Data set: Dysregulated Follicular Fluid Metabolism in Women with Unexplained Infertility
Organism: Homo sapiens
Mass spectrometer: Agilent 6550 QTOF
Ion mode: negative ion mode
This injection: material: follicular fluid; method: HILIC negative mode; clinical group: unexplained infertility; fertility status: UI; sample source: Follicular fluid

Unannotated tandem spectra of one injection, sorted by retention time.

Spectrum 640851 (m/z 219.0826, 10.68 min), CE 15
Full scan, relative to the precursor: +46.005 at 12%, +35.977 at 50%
m/z 100.014:72 101.022:77 101.058:454 102.053:238 103.038:78 113.021:76 116.069:84 117.010:65 118.046:46 127.030:45 129.016:435 142.048:69 147.892:121 148.864:54 160.057:224 166.864:454 167.864:59 168.858:279 173.093:81 175.058:106 184.855:114 184.870:170 201.830:1000 202.064:104 203.044:45 203.792:76 203.826:466 205.113:45.

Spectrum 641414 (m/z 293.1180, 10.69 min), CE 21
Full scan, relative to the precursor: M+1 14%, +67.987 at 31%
m/z 100.046:217 101.018:444 103.025:148 111.003:166 113.020:308 113.058:175 114.060:105 117.047:149 119.015:688 119.031:165 120.975:145 125.022:117 129.016:159 131.068:1000 132.068:263 136.988:203 144.027:262 147.026:155 148.060:270 151.056:292 162.822:124 177.091:140 209.041:121 212.040:194 218.905:123 220.132:128 277.045:113 293.118:641.

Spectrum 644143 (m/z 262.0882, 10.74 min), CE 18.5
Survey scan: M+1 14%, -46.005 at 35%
m/z 102.054:46 111.005:298 128.032:1000 129.035:108 170.042:105.

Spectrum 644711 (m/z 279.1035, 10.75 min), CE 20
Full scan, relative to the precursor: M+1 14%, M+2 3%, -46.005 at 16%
m/z 101.022:1000 101.057:146 102.023:106 110.994:239 113.020:217 114.027:122 117.013:157 117.053:957 119.018:366 119.032:173 125.868:249 129.052:123 143.030:195 144.860:161 146.014:170 149.035:165 159.063:214 169.012:120 175.058:225 198.920:123 207.070:114 217.012:111 238.047:226 238.203:172 243.987:127 253.034:264 260.909:126 279.103:691.

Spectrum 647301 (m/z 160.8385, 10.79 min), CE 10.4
m/z 101.006:144 113.021:305 118.028:251 119.049:299 130.866:120 135.998:56 142.992:104 147.028:140 160.840:1000.

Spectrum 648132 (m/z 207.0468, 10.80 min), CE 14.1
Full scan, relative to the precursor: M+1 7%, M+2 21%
m/z 101.002:54 114.985:200 115.000:358 115.013:114 116.975:49 116.998:290 121.031:265 129.012:275 131.041:47 135.041:254 135.981:383 136.962:132 136.986:1000 145.998:158 147.999:197 148.012:211 154.940:122 166.054:139 172.881:86 175.027:338 186.989:62 189.012:37 189.038:61 194.007:103.

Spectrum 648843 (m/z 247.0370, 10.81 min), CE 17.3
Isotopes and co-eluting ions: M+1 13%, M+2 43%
m/z 111.005:410 111.998:269 112.036:605 115.040:245 116.067:260 118.914:272 122.053:464 144.985:181 148.983:138 152.003:452 155.031:288 156.026:351 159.024:356 160.057:218 167.102:693 175.039:1000 176.036:394 205.008:343 205.051:692 205.964:511 210.951:142 212.907:56 220.031:102 220.074:690.

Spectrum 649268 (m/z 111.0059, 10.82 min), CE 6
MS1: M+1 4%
m/z 111.006:1000 111.035:80.

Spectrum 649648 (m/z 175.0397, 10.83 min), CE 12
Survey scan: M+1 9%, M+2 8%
m/z 100.994:87 101.007:40 101.999:33 109.009:92 116.998:47 118.999:52 119.014:202 119.037:57 120.017:72 121.012:46 129.033:62 132.052:117 132.997:52 133.009:45 134.972:111 136.933:94 137.929:40 138.932:121 141.850:25 145.027:15 156.936:99 157.010:57 158.999:45 159.887:148 161.006:50 162.028:71 164.044:97 175.040:1000.

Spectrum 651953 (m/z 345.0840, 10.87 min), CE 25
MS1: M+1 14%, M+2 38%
m/z 101.021:1000 110.021:66 113.021:701 119.031:829 120.036:124 124.000:70 125.021:73 129.052:198 133.996:97 145.048:78 147.064:170 160.038:73 163.036:95 177.017:83 205.010:71 208.028:118 229.074:74 242.054:111 244.010:72 245.042:58 245.088:69 253.023:71 271.102:90 302.042:83 303.101:62 309.115:931 310.115:121 345.080:98.

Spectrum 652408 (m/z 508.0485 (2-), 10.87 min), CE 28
m/z 118.026:47 141.002:62 153.052:135 176.988:86 183.076:61 204.000:60 229.534:63 263.536:82 281.064:253 296.051:60 309.545:104 311.071:56 329.344:52 352.978:94 375.535:63 407.027:54 420.068:389 420.574:136 472.325:49 768.166:54 796.148:66 811.137:117 812.144:96 813.102:54 839.131:125 840.139:1000 841.143:496 842.150:207.

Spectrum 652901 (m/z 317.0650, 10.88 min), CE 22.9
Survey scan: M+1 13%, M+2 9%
m/z 109.055:127 109.995:114 111.005:93 115.074:161 117.971:84 121.073:77 129.013:74 135.977:77 136.987:219 137.011:108 149.017:120 152.048:76 153.018:121 156.096:112 164.044:1000 165.047:131 166.007:182 179.051:170 179.068:697 180.069:164 181.026:176 182.033:137 193.046:113 228.117:79 229.047:120 230.041:79 232.031:86 240.035:95.

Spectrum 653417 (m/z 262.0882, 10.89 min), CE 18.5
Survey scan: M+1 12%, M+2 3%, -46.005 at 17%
m/z 100.074:40 101.058:31 111.005:268 128.032:1000 129.034:120 135.037:37 135.973:36 137.055:33 147.022:33 170.042:45.

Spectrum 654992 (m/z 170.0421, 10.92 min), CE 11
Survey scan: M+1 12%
m/z 110.987:166 111.002:230 111.042:138 123.067:58 127.070:227 128.033:149 130.048:1000 134.860:433 136.856:310 136.934:159 144.064:127 152.033:161 154.945:121.

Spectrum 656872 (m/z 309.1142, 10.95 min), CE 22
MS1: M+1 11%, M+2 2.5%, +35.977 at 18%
m/z 101.022:1000 101.058:38 113.022:563 116.021:90 119.033:442 120.026:98 125.021:159 129.049:426 130.049:49 147.063:77 174.014:91 185.967:48 188.073:108 242.948:39 256.006:64 275.015:67 290.981:69.

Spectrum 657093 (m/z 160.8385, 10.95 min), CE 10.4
m/z 111.126:57 114.985:313 119.011:400 119.027:140 160.838:1000.

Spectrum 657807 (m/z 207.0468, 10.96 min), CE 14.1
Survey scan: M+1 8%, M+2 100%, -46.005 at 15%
m/z 101.002:105 101.020:93 103.018:144 108.032:98 114.976:84 114.999:545 116.002:222 117.005:108 117.968:289 121.025:122 135.981:549 136.987:1000 139.003:102 146.955:158 147.990:84 148.011:57 155.943:53 164.037:163 166.060:112 168.872:47 176.045:102 181.047:84 189.036:230 190.039:166 191.043:76.

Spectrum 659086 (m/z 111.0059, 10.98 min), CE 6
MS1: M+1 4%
m/z 110.983:494 111.002:1000 111.042:185.

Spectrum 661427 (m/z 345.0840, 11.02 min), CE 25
m/z 101.022:1000 101.067:167 102.024:249 113.022:588 115.024:127 117.020:106 119.014:170 119.031:629 120.031:134 129.050:421 131.029:130 147.061:133 151.037:233 157.010:100 161.046:155 183.025:102 197.988:250 224.034:132 225.038:233 237.038:99 243.010:129 253.030:319 258.049:128 279.037:171 303.090:117 309.086:337 309.114:717 345.081:434.

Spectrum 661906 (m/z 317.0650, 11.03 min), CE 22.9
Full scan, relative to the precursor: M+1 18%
m/z 101.019:87 111.006:105 113.021:72 127.085:76 135.981:52 136.988:543 147.044:40 149.021:52 154.019:39 154.997:131 158.029:44 164.044:718 164.073:62 164.994:64 165.047:177 171.091:51 179.067:1000 180.074:63 181.031:93 182.032:95 186.045:58 196.040:39 198.046:76 243.016:64 245.808:73 257.020:55 257.050:61 264.997:56.

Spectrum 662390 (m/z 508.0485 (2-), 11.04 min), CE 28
m/z 118.027:117 150.027:61 153.053:127 167.031:148 209.040:86 289.066:65 302.116:67 311.070:91 329.055:66 382.551:80 405.567:131 406.062:67 406.575:86 407.061:73 419.565:62 420.070:205 420.559:182 421.075:80 458.817:58 741.094:58 796.144:58 811.144:83 813.147:86 840.001:60 840.138:1000 841.139:648 842.139:201 843.141:67.

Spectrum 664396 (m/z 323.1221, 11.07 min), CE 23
m/z 101.020:581 101.059:256 110.032:274 113.020:555 119.033:606 125.022:152 131.034:178 132.034:190 143.069:633 147.038:323 150.010:126 155.101:173 159.003:218 161.042:1000 163.013:118 165.051:139 170.865:207 175.039:228 177.032:375 179.052:229 183.010:346 207.071:172 208.013:208 212.046:203 220.018:123 238.048:900 253.012:232 279.068:235.

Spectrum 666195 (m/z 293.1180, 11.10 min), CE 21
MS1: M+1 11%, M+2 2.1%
m/z 101.021:324 102.023:150 109.026:35 113.020:140 113.058:97 115.068:61 119.030:253 127.075:149 128.078:32 129.052:50 131.067:1000 132.071:37 144.035:87 159.024:46 159.976:40 174.083:118 176.989:44 189.027:47 213.900:84 274.975:39 293.120:269.

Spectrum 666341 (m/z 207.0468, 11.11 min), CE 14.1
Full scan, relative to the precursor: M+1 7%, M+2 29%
m/z 114.988:295 115.001:1000 116.001:102 118.977:76 121.025:34 122.057:100 135.979:239 136.969:103 136.988:179 162.947:31 189.038:566 190.043:103 207.045:83.

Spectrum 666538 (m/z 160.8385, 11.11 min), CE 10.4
m/z 100.046:90 118.022:305 160.838:1000.

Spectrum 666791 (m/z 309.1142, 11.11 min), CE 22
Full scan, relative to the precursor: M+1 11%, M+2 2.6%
m/z 101.021:1000 108.018:239 113.021:387 114.988:98 117.017:136 117.032:113 119.018:141 119.033:518 129.047:256 132.913:72 132.994:282 133.991:229 149.026:129 184.020:82 188.917:98 189.072:179 193.046:192 209.043:187 210.997:122 220.101:39 248.990:80 249.985:99 258.906:101 274.968:119 274.999:166 292.075:182.

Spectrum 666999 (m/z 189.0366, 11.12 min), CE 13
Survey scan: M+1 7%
m/z 111.042:453 114.053:346 114.999:745 115.998:455 129.013:537 133.065:341 146.023:183 147.035:1000 171.066:357.

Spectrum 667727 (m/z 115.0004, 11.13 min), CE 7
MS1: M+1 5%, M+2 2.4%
m/z 102.922:1000.

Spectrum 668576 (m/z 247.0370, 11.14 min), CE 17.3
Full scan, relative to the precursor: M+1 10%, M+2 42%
m/z 101.020:982 111.005:748 111.053:424 112.040:1000 114.016:764 114.999:972 125.056:968 132.040:444 132.993:295 133.045:305 133.996:606 138.041:207 139.035:315 141.063:169 150.158:80 150.996:620 175.040:422 176.027:149 191.010:403 232.057:487.

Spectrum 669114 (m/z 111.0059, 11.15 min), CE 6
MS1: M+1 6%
m/z 111.000:1000.
